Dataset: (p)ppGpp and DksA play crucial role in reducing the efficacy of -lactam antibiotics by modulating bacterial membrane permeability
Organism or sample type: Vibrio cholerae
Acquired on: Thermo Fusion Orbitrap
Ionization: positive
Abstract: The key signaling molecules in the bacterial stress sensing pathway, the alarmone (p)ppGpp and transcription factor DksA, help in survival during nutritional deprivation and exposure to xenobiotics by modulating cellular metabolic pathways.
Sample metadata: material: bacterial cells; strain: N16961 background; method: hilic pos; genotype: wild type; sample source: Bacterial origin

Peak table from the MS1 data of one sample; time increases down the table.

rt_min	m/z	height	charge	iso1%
16.77	372.8300	7.8e3	-	-
16.83	139.0503	1.5e4	-	-
16.83	213.1849	1.0e4	-	-
16.83	280.9498	6.8e3	-	-
16.83	212.8423	6.8e3	-	-
16.86	235.1904	6.1e3	-	-
16.89	141.1638	1.8e4	-	-
16.89	160.0969	7.0e3	-	-
16.92	184.0455	3.2e4	-	-
16.92	429.0891	1.2e4	-	-
16.95	472.5765	6.0e3	-	-
16.98	137.0710	6.9e3	-	-
16.98	234.9172	6.5e3	-	-
16.98	133.0795	6.0e3	-	-
17.01	236.1129	7.4e3	-	-
17.01	253.2163	6.9e3	-	-
17.04	110.0601	9.7e3	-	-
17.04	276.2533	7.8e3	-	-
17.04	217.1799	6.1e3	-	-
17.07	107.0704	2.6e4	-	-
17.07	163.0390	8.6e3	-	-
17.07	255.1955	5.9e3	-	-
17.10	134.0601	6.5e3	-	-
17.13	176.0931	7.9e3	-	-
17.13	123.1169	7.8e3	-	-
17.13	345.0871	6.8e3	-	-
17.13	290.2771	6.6e3	-	-
17.16	297.1688	4.5e4	-	-
17.16	101.0598	3.1e4	-	-
17.16	247.2268	2.5e4	-	-
17.16	73.0650	1.7e4	-	-
17.16	122.0601	1.1e4	-	-
17.16	129.0659	8.0e3	-	-
17.16	127.0503	6.3e3	-	-
17.19	185.1536	1.3e4	-	-
17.19	124.0870	7.8e3	-	-
17.19	122.0894	7.4e3	-	-
17.19	237.1849	6.1e3	-	-
17.22	195.1229	1.8e4	-	-
17.22	202.0561	9.8e3	-	-
17.22	122.0965	6.4e3	-	-
17.22	239.1490	6.3e3	-	-
17.22	120.0557	6.2e3	-	-
17.25	200.0230	8.0e4	-	-
17.25	264.2534	1.7e4	-	-
17.25	114.0551	8.2e3	-	-
17.25	297.2402	6.7e3	-	-
17.25	114.0764	5.9e3	-	-
17.27	298.1722	6.7e3	-	-
17.27	320.8401	6.0e3	-	-
17.30	483.0760	1.9e4	-	-
17.30	288.2250	1.6e4	-	-
17.33	127.0754	1.3e4	-	-
17.33	162.0761	7.9e3	-	-
17.33	176.0932	7.5e3	-	-
17.33	120.9663	7.4e3	-	-
17.36	485.0734	7.2e3	-	-
17.36	444.4050	6.6e3	-	-
17.39	151.1118	1.2e4	-	-
17.42	259.2129	2.9e4	-	-
17.42	167.1067	1.2e4	-	-
17.42	390.6600	6.3e3	-	-
17.45	219.1744	8.2e3	-	-
17.45	424.6969	6.3e3	-	-
17.48	241.2163	1.2e4	-	-
17.48	283.2248	6.7e3	-	-
17.51	127.1118	1.1e4	-	-
17.51	326.8515	7.2e3	-	-
17.51	253.1799	6.6e3	-	-
17.54	152.1282	2.3e4	-	-
17.54	276.2535	8.2e3	-	-
17.54	266.8392	7.8e3	-	-
17.54	187.1329	6.6e3	-	-
17.54	110.0714	6.1e3	-	-
17.54	139.0867	6.0e3	-	-
17.57	255.2319	1.6e4	-	-
17.57	167.1431	6.5e3	-	-
17.60	199.1693	9.5e4	-	-
17.60	95.0605	1.1e4	-	-
17.63	201.0264	7.1e3	-	-
17.63	186.0431	6.1e3	-	-
17.66	176.0927	7.1e3	-	-
17.66	286.8028	6.2e3	-	-
17.66	152.0706	6.0e3	-	-
17.69	124.0244	1.1e4	-	-
17.72	286.7765	6.0e3	-	-
17.75	95.0856	8.8e3	-	-
17.75	141.0659	8.6e3	-	-
17.75	408.7229	6.5e3	-	-
17.75	129.0771	6.2e3	-	-
17.78	202.1074	6.1e3	-	-
17.78	448.1168	5.9e3	-	-
17.81	116.0957	7.0e3	-	-
17.81	79.0544	6.7e3	-	-
17.81	324.7115	6.4e3	-	-
17.84	136.0216	5.7e4	-	-
17.84	109.1013	1.0e4	-	-
17.84	99.1170	8.9e3	-	-
17.84	185.1172	7.9e3	-	-
17.87	282.2793	7.4e3	-	-
17.87	414.6182	6.5e3	-	-
17.87	114.1064	6.2e3	-	-
17.87	345.0871	5.9e3	-	-
17.90	133.0860	1.8e4	-	-
17.90	195.9771	9.1e3	-	-
17.90	176.0928	6.3e3	-	-
17.90	129.1275	5.9e3	-	-
17.90	562.6273	5.9e3	-	-
17.93	87.0442	9.3e3	-	-
17.93	183.1380	7.4e3	-	-
17.93	467.1406	6.4e3	-	-
17.93	234.9172	5.9e3	-	-
17.96	271.2268	1.4e4	-	-
17.96	115.0503	6.2e3	-	-
17.96	239.1490	6.1e3	-	-
17.96	309.2466	6.0e3	-	-
17.99	177.0071	1.8e4	-	-
18.01	169.1223	1.2e4	-	-
18.04	287.2217	8.7e4	-	-
18.04	227.2006	1.1e4	-	-
18.04	269.2476	7.4e3	-	-
18.07	139.0754	2.3e4	-	-
18.07	218.0336	1.6e4	-	-
18.07	155.1067	1.3e4	-	-
18.07	537.1658	7.2e3	-	-
18.07	127.0503	6.7e3	-	-
18.13	183.1016	9.4e3	-	-
18.13	105.0370	6.1e3	-	-
18.16	114.0663	1.2e4	-	-
18.16	75.0918	1.1e4	-	-
18.16	221.1536	1.1e4	-	-
18.16	138.1359	9.3e3	-	-
18.16	328.7356	6.8e3	-	-
18.16	134.0601	6.5e3	-	-
18.16	133.0795	6.5e3	-	-
18.16	410.7203	6.4e3	-	-
18.16	167.0485	6.4e3	-	-
18.16	151.9746	6.1e3	-	-
18.19	447.1166	2.3e4	-	-
18.19	144.0656	9.0e3	-	-
18.22	126.0914	7.3e3	-	-
18.22	368.8620	6.6e3	-	-
18.25	125.0962	1.4e4	-	-
18.25	202.1438	6.8e3	-	-
18.25	213.1486	6.4e3	-	-
18.28	305.2516	2.6e4	-	-
18.28	113.0598	9.8e3	-	-
18.28	129.0911	7.8e3	-	-
18.28	408.7231	6.0e3	-	-
18.31	466.1397	2.4e4	-	-
18.31	195.1228	1.8e4	-	-
18.31	200.1726	1.5e4	-	-
18.31	176.0930	7.8e3	-	-
18.31	283.2632	6.4e3	-	-
18.34	149.0234	8.1e4	-	-
18.34	263.2494	9.5e3	-	-
18.34	160.0455	8.1e3	-	-
18.34	326.8515	6.2e3	-	-
18.34	239.2006	6.0e3	-	-
18.37	209.1536	9.5e3	-	-
18.37	466.1486	8.5e3	-	-
18.37	334.3034	6.2e3	-	-
18.40	143.1067	2.1e4	-	-
18.40	170.0965	1.7e4	-	-
18.40	195.1228	1.6e4	-	-
18.40	138.9195	9.4e3	-	-
18.40	299.2581	6.8e3	-	-
18.40	448.1171	6.1e3	-	-
18.43	79.0214	8.7e4	-	-
18.43	111.1169	3.0e4	-	-
18.43	81.0700	2.1e4	-	-
18.43	111.0806	1.4e4	-	-
18.43	371.1013	1.4e4	-	-
18.43	116.9860	8.8e3	-	-
18.43	174.1125	8.5e3	-	-
18.43	181.1223	7.6e3	-	-
18.46	153.1274	3.1e4	-	-
18.46	140.1152	2.0e4	-	-
18.46	234.1336	1.4e4	-	-
18.46	158.9965	1.4e4	-	-
18.46	169.0859	6.5e3	-	-
18.49	137.1325	5.9e4	-	-
18.49	118.0686	1.5e4	-	-
18.49	484.0760	8.2e3	-	-
18.49	256.1908	7.3e3	-	-
18.49	286.7765	6.3e3	-	-
18.49	414.6182	6.1e3	-	-
18.55	85.1013	2.4e4	-	-
18.55	75.0555	1.7e4	-	-
18.55	125.0710	1.5e4	-	-
18.55	256.2635	8.8e3	-	-
18.55	378.6808	7.6e3	-	-
18.55	170.1176	7.3e3	-	-
18.55	185.0921	6.1e3	-	-
18.58	171.1380	2.3e4	-	-
18.58	141.0911	1.2e4	-	-
18.58	107.0856	7.8e3	-	-
18.58	137.0710	6.9e3	-	-
18.58	223.1693	6.8e3	-	-
18.58	128.1071	6.6e3	-	-
